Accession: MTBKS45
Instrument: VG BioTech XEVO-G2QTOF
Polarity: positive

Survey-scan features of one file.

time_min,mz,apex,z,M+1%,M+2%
11.02,251.186,7.0e2,-,-,-
11.02,200.203,4.3e2,-,-,-
11.02,195.122,4.2e2,-,-,-
11.02,614.494,8.0e2,1,48,-
11.02,659.515,3.6e2,-,-,-
11.02,394.351,5.9e2,-,-,-
11.02,407.341,5.8e2,-,-,-
11.02,279.160,3.6e2,-,-,-
11.03,702.533,5.4e2,-,-,-
11.03,616.398,6.1e2,-,-,-
11.03,378.359,5.1e2,-,-,-
11.03,355.288,4.2e2,-,-,-
11.03,147.932,7.9e2,-,-,-
11.03,408.364,7.5e2,-,-,-
11.03,174.129,7.4e2,-,-,-
11.03,191.180,6.4e2,-,-,-
11.03,527.435,7.5e2,-,-,-
11.03,397.240,5.4e2,-,-,-
11.04,509.403,4.5e2,-,-,-
11.04,391.283,4.0e2,-,-,-
11.04,233.156,6.7e2,-,-,-
11.04,197.120,4.4e2,-,-,-
11.04,642.515,4.2e2,-,-,-
11.04,289.174,3.7e2,-,-,-
11.04,279.098,4.9e2,-,-,-
11.04,436.292,3.5e2,-,-,-
11.04,289.181,6.2e2,-,-,-
11.04,280.268,3.9e2,-,-,-
11.04,662.432,3.7e2,-,-,-
11.05,598.487,7.3e2,1,31,-
11.05,299.200,7.2e2,-,-,-
11.05,581.397,6.3e2,-,-,-
11.05,571.463,6.1e2,1,22,-
11.05,646.416,4.3e2,-,-,-
11.05,383.257,4.1e2,-,-,-
11.05,643.396,3.9e2,-,-,-
11.05,649.411,3.8e2,1,44,-
11.05,263.163,3.4e2,-,-,-
11.05,182.125,6.5e2,-,-,-
11.05,317.210,6.4e2,-,-,-
11.05,587.412,5.2e2,-,-,-
11.05,182.191,4.1e2,-,-,-
11.05,382.245,7.9e2,-,-,-
11.05,581.401,7.5e2,-,-,-
11.05,645.418,6.6e2,-,-,-
11.05,316.201,6.2e2,-,-,-
11.05,527.422,4.9e2,-,-,-
11.05,588.414,4.7e2,-,-,-
11.05,447.290,3.9e2,-,-,-
11.05,613.391,3.5e2,-,-,-
11.05,632.404,4.7e2,-,-,-
11.06,452.398,6.8e2,-,-,-
11.06,341.212,6.1e2,-,-,-
11.06,299.204,5.4e2,-,-,-
11.06,422.361,5.2e2,-,-,-
11.06,189.128,4.0e2,-,-,-
11.06,582.405,3.9e2,-,-,-
11.06,634.412,3.8e2,-,-,-
11.06,289.178,4.8e2,-,-,-
11.06,352.325,4.2e2,-,-,-
11.06,249.147,4.5e2,-,-,-
11.06,102.093,4.3e2,-,-,-
11.06,125.064,3.4e2,-,-,-
11.06,527.437,7.8e2,-,-,-
11.06,496.425,5.3e2,-,-,-
11.06,555.466,5.2e2,-,-,-
11.06,300.291,3.7e2,-,-,-
11.06,435.291,6.4e2,-,-,-
11.06,581.411,4.5e2,-,-,-
11.06,250.159,3.8e2,-,-,-
11.06,656.282,3.8e2,-,-,-
11.06,483.409,8.1e2,-,-,-
11.07,352.317,5.0e2,-,-,-
11.07,796.521,4.6e2,1,56,-
11.07,643.405,3.6e2,-,-,-
11.07,113.110,4.8e2,-,-,-
11.07,653.258,4.8e2,1,46,-
11.07,103.957,3.7e2,-,-,-
11.07,824.559,3.5e2,1,44,-
11.07,702.534,3.5e2,-,-,-
11.07,511.439,7.5e2,-,-,-
11.07,251.184,6.9e2,-,-,-
11.07,394.349,4.5e2,-,-,-
11.07,571.456,4.1e2,-,-,-
11.08,187.127,6.3e2,-,-,-
11.08,378.331,5.3e2,-,-,-
11.08,443.244,4.4e2,-,-,-
11.08,103.130,3.6e2,-,-,-
11.08,633.420,3.4e2,-,-,-
11.08,354.287,5.0e2,-,-,-
11.08,617.427,3.6e2,-,-,-
11.08,103.957,3.5e2,-,-,-
11.08,378.356,5.7e2,-,-,-
11.08,406.294,4.6e2,-,-,-
11.08,382.317,4.7e2,-,-,-
11.08,422.350,4.7e2,-,-,-
11.09,113.106,4.3e2,-,-,-
11.09,617.415,3.6e2,-,-,-
11.09,661.401,5.3e2,-,-,-
11.09,394.355,4.3e2,-,-,-
11.09,361.238,5.9e2,-,-,-
11.09,406.298,4.1e2,-,-,-
11.09,397.234,3.6e2,-,-,-
11.10,452.393,4.3e2,-,-,-
11.10,483.407,3.6e2,-,-,-
11.10,289.181,3.6e2,-,-,-
11.10,616.410,6.2e2,-,-,-
11.10,527.433,5.3e2,-,-,-
11.10,378.326,3.6e2,-,-,-
11.10,615.486,3.6e2,-,-,-
11.10,382.316,3.6e2,-,-,-
11.11,621.270,4.0e2,-,-,-
11.11,511.448,4.9e2,-,-,-
11.11,571.461,3.9e2,-,-,-
11.11,639.287,3.5e2,-,-,-
11.11,130.160,3.3e2,-,-,-
11.12,382.244,4.3e2,-,-,-
11.12,554.465,7.6e2,1,41,-
11.12,142.098,3.7e2,-,-,-
11.12,511.442,7.2e2,1,15,-
11.12,616.400,4.1e2,-,-,-
11.13,483.409,4.6e2,-,-,-
11.13,439.385,3.6e2,-,-,-
11.13,378.332,4.2e2,-,-,-
11.13,452.388,3.6e2,-,-,-
11.13,661.408,3.8e2,1,45,-
11.13,465.381,5.6e2,-,-,-
11.13,408.371,3.5e2,-,-,-
11.13,423.388,5.7e2,-,-,-
11.14,188.957,5.8e2,-,-,-
11.14,452.397,4.6e2,-,-,-
11.14,583.423,3.6e2,-,-,-
11.14,443.334,3.6e2,-,-,-
11.14,378.359,7.0e2,-,-,-
11.14,102.092,4.5e2,-,-,-
11.14,315.197,3.4e2,-,-,-
11.14,328.270,4.5e2,-,-,-
11.14,333.304,3.7e2,-,-,-
11.15,251.188,6.4e2,-,-,-
11.15,182.191,4.6e2,-,-,-
11.15,341.215,3.7e2,-,-,-
11.15,422.355,4.8e2,-,-,-
11.15,103.957,4.1e2,-,-,-
11.16,526.440,5.8e2,-,-,-
11.16,103.132,4.7e2,-,-,-
11.16,170.097,6.9e2,-,-,-
11.16,315.254,4.2e2,-,-,-
11.16,527.433,3.4e2,-,-,-
11.16,339.345,3.4e2,-,-,-
11.17,570.465,4.2e2,-,-,-
11.17,661.416,3.7e2,-,-,-
11.17,181.124,4.9e2,-,-,-
11.17,511.443,3.4e2,-,-,-
11.17,407.260,3.4e2,-,-,-
11.18,99.093,7.9e2,-,-,-
11.18,1240.526,6.2e2,-,-,-
11.18,624.274,5.2e2,-,-,-
11.18,188.957,5.0e2,-,-,-
11.18,554.465,4.3e2,-,-,-
11.18,85.075,3.8e2,-,-,-
11.18,88.077,3.5e2,-,-,-
11.18,616.410,6.7e2,-,-,-
11.19,653.259,6.8e2,1,41,-
11.19,482.404,6.0e2,-,-,-
11.19,1240.540,5.6e2,-,-,-
11.19,600.418,4.7e2,-,-,-
11.20,665.263,3.5e2,-,-,-
11.20,257.266,5.4e2,-,-,-
11.20,635.250,3.9e2,-,-,-
11.20,554.472,3.6e2,-,-,-
11.20,1240.512,5.1e2,-,-,-
11.20,600.409,4.3e2,-,-,-
11.20,421.347,3.4e2,-,-,-
11.20,130.160,3.5e2,-,-,-
11.21,467.418,3.6e2,-,-,-
11.21,207.161,6.2e2,-,-,-
11.21,174.128,4.5e2,-,-,-
11.21,570.462,3.7e2,-,-,-
11.21,669.300,4.1e2,1,24,-
11.21,171.152,5.7e2,-,-,-
11.21,422.376,3.5e2,-,-,-
11.21,624.282,6.5e2,-,-,-
11.22,174.130,4.0e2,-,-,-
11.22,149.023,3.9e2,-,-,-
11.22,190.957,5.4e2,-,-,-
11.23,641.297,5.3e2,-,-,-
11.23,526.432,3.7e2,-,-,-
11.23,893.574,4.6e2,1,81,-
11.23,149.026,4.2e2,-,-,-
11.23,247.244,5.8e2,-,-,-
11.23,109.102,5.1e2,-,-,-
11.23,621.217,4.7e2,-,-,-
11.23,815.495,3.9e2,1,65,17
11.23,199.184,3.4e2,-,-,-
11.24,172.135,4.8e2,-,-,-
11.24,155.108,4.5e2,-,-,-
11.24,624.292,4.2e2,-,-,-
11.24,810.537,7.6e2,1,49,31
11.24,251.183,5.0e2,-,-,-
11.24,838.570,8.3e2,1,45,27
11.24,170.099,5.7e2,-,-,-
11.24,252.217,3.4e2,-,-,-
11.24,338.339,6.2e2,-,-,-
11.24,181.123,3.7e2,-,-,-
11.25,88.077,4.2e2,-,-,-
11.25,536.170,4.1e2,-,-,-
11.25,170.092,3.5e2,-,-,-
11.26,190.959,6.2e2,-,-,-
11.26,466.411,4.4e2,-,-,-
11.26,182.190,5.9e2,-,-,-
11.26,354.337,3.5e2,-,-,-
11.26,103.955,3.6e2,-,-,-
11.27,600.417,6.8e2,-,-,-
11.27,187.127,4.6e2,-,-,-
11.27,130.160,3.8e2,-,-,-
11.27,229.141,4.0e2,-,-,-
11.28,251.185,7.1e2,-,-,-
11.28,85.077,4.4e2,-,-,-
11.28,623.274,4.8e2,-,-,-
11.28,600.416,4.3e2,-,-,-
11.29,352.320,3.5e2,-,-,-
11.29,158.097,3.6e2,-,-,-
11.30,174.129,4.9e2,-,-,-
11.30,623.281,3.4e2,-,-,-
11.30,147.932,6.2e2,-,-,-
11.30,273.167,6.6e2,-,-,-
11.30,271.276,6.5e2,-,-,-
11.30,479.274,3.4e2,-,-,-
11.31,182.190,4.4e2,-,-,-
11.31,229.140,6.5e2,-,-,-
11.31,309.225,3.5e2,-,-,-
11.32,637.271,3.6e2,1,31,22
11.32,382.317,5.4e2,-,-,-
11.32,139.124,5.1e2,-,-,-
11.32,207.159,7.0e2,-,-,-
11.32,510.439,3.5e2,-,-,-
11.32,130.161,4.5e2,-,-,-
11.32,158.096,3.7e2,-,-,-
11.33,252.219,4.0e2,-,-,-
11.33,114.092,4.0e2,-,-,-
11.33,270.280,3.9e2,-,-,-
11.33,102.094,3.7e2,-,-,-
11.33,99.092,4.4e2,-,-,-
11.34,338.338,4.9e2,-,-,-
11.34,600.424,3.8e2,-,-,-
11.34,139.125,5.5e2,-,-,-
11.34,85.077,4.5e2,-,-,-
11.34,637.266,3.8e2,-,-,-
11.35,510.436,3.4e2,-,-,-
11.35,207.158,5.1e2,-,-,-
11.35,181.123,4.9e2,-,-,-
11.35,341.209,3.4e2,-,-,-
11.35,479.279,6.9e2,1,27,-
11.36,615.406,7.9e2,-,-,-
11.36,661.408,6.8e2,-,-,-
11.36,315.198,4.1e2,-,-,-
11.36,341.214,3.4e2,-,-,-
11.37,149.931,5.7e2,-,-,-
11.37,200.200,3.9e2,-,-,-
11.37,124.087,3.6e2,-,-,-
11.37,188.958,5.5e2,-,-,-
11.37,540.445,3.6e2,-,-,-
11.37,149.026,3.4e2,-,-,-
11.37,452.391,4.1e2,-,-,-
11.37,252.218,3.8e2,-,-,-
11.37,151.097,3.4e2,-,-,-
11.38,251.187,6.3e2,-,-,-
11.38,130.159,3.9e2,-,-,-
11.38,85.077,4.3e2,-,-,-
11.38,139.124,7.6e2,-,-,-
11.38,570.460,4.0e2,-,-,-
11.38,466.408,4.5e2,-,-,-
11.38,496.422,3.4e2,-,-,-
11.39,229.142,6.1e2,-,-,-
11.39,422.303,5.7e2,1,36,-
11.39,103.133,5.5e2,-,-,-
11.39,103.956,3.4e2,-,-,-
11.39,480.430,3.7e2,-,-,-
11.39,99.092,6.1e2,-,-,-
11.39,484.411,4.5e2,1,31,-
11.40,480.422,3.7e2,-,-,-
11.40,436.400,5.8e2,-,-,-
11.40,139.121,4.2e2,-,-,-
11.40,429.403,8.0e2,-,-,-
11.40,406.327,7.9e2,1,39,-
11.40,207.160,6.8e2,-,-,-
11.41,279.096,5.6e2,-,-,-
11.41,466.411,3.6e2,-,-,-
11.41,599.398,5.7e2,-,-,-
11.41,190.960,4.5e2,-,-,-
11.41,621.275,5.3e2,-,-,-
11.42,510.435,3.9e2,-,-,-
11.42,182.190,4.8e2,-,-,-
11.42,484.411,3.8e2,-,-,-
11.45,251.186,8.0e2,-,-,-
11.45,622.277,7.6e2,-,-,-
11.45,102.092,3.9e2,-,-,-
11.45,88.077,4.4e2,-,-,-
11.45,479.284,3.9e2,-,-,-
11.45,615.407,6.6e2,-,-,-
11.45,147.932,6.7e2,-,-,-
11.46,429.405,3.7e2,-,-,-
11.46,170.097,5.9e2,-,-,-
11.46,621.266,4.6e2,-,-,-
11.47,252.216,3.8e2,-,-,-
11.47,215.125,3.8e2,-,-,-
11.47,174.129,5.0e2,-,-,-
11.48,339.343,8.0e2,-,-,-
11.48,103.132,4.3e2,-,-,-
11.48,256.265,3.8e2,-,-,-
11.48,170.097,4.6e2,-,-,-
11.49,621.276,4.3e2,-,-,-
11.49,188.959,5.1e2,-,-,-
11.49,382.316,5.3e2,1,36,-
11.50,102.092,4.4e2,-,-,-
11.50,171.150,5.1e2,-,-,-
11.50,146.978,5.7e2,-,-,-
11.51,1212.538,3.4e2,-,-,-
11.51,637.254,4.6e2,-,-,-
11.51,672.274,3.5e2,-,-,-
11.51,637.268,7.5e2,-,-,-
11.51,654.261,4.1e2,-,-,-
11.52,671.266,6.7e2,-,-,-
11.52,695.283,5.6e2,1,41,-
11.52,667.281,3.6e2,-,-,-
11.52,274.139,7.2e2,-,-,-
11.52,1261.550,6.7e2,1,82,-
11.52,694.291,4.5e2,-,-,-
11.52,608.186,4.1e2,-,-,-
11.52,1229.570,4.2e2,-,-,-
11.52,653.266,3.6e2,-,-,-
11.53,1258.562,4.5e2,-,-,-
11.53,1261.565,3.8e2,-,-,-
11.53,678.293,3.5e2,-,-,-
11.53,1235.551,3.5e2,-,-,-
11.53,274.635,3.4e2,-,-,-
11.53,624.289,6.3e2,-,-,-
11.53,629.266,5.2e2,-,-,-
11.53,1257.576,5.2e2,-,-,-
11.53,1236.564,4.4e2,-,-,-
11.53,1251.536,3.9e2,1,70,-
11.53,595.256,3.8e2,-,-,-
11.53,599.419,3.6e2,-,-,-
11.53,103.133,3.4e2,-,-,-
11.53,638.265,5.7e2,-,-,-
11.53,653.295,3.8e2,-,-,-
11.54,1217.572,5.1e2,-,-,-
11.54,567.420,5.3e2,1,46,-
11.54,629.280,5.4e2,-,-,-
11.54,273.164,4.5e2,1,31,-
11.54,599.408,4.9e2,1,28,22
11.55,188.959,5.2e2,-,-,-
11.55,645.246,6.8e2,-,-,-
11.56,382.319,5.1e2,-,-,-
11.56,645.251,4.3e2,-,-,-
11.56,623.281,3.7e2,-,-,-
11.56,182.191,5.3e2,-,-,-
11.57,171.150,7.4e2,-,-,-
11.57,188.957,4.5e2,-,-,-
11.58,651.279,6.6e2,-,-,-
11.58,88.076,4.9e2,-,-,-
11.58,1212.556,3.7e2,-,-,-
11.59,171.151,5.7e2,-,-,-
11.59,147.932,5.3e2,-,-,-
11.60,190.959,4.6e2,-,-,-
11.60,170.097,5.9e2,-,-,-
11.60,251.187,6.6e2,1,24,-
11.60,149.932,5.9e2,-,-,-
11.61,188.958,5.4e2,-,-,-
11.61,651.283,3.6e2,-,-,-
11.62,279.095,6.9e2,-,-,-
11.62,215.126,4.1e2,-,-,-
11.62,382.318,6.4e2,-,-,-
11.62,359.241,3.8e2,-,-,-
11.62,187.128,4.0e2,-,-,-
11.62,606.225,3.4e2,-,-,-
11.63,251.186,7.3e2,-,-,-
11.63,182.189,3.5e2,-,-,-
11.63,336.327,5.8e2,-,-,-
11.63,174.126,4.4e2,-,-,-
11.63,103.133,3.7e2,-,-,-
11.64,171.149,4.4e2,-,-,-
11.64,158.098,3.4e2,-,-,-
11.64,338.344,6.5e2,-,-,-
11.64,207.160,7.6e2,-,-,-
11.65,338.337,4.6e2,-,-,-
11.65,188.960,4.4e2,-,-,-
11.65,382.312,3.8e2,-,-,-
11.65,252.217,3.8e2,-,-,-
11.66,621.271,5.0e2,-,-,-
11.66,245.117,4.8e2,-,-,-
11.66,251.187,5.8e2,1,13,-
11.66,158.095,3.8e2,-,-,-
11.66,130.161,3.4e2,-,-,-
11.67,102.092,5.3e2,-,-,-
11.67,114.092,3.5e2,-,-,-
11.67,182.191,4.7e2,-,-,-
11.67,174.129,4.6e2,-,-,-
11.67,430.245,3.6e2,-,-,-
11.67,436.344,7.5e2,1,47,13
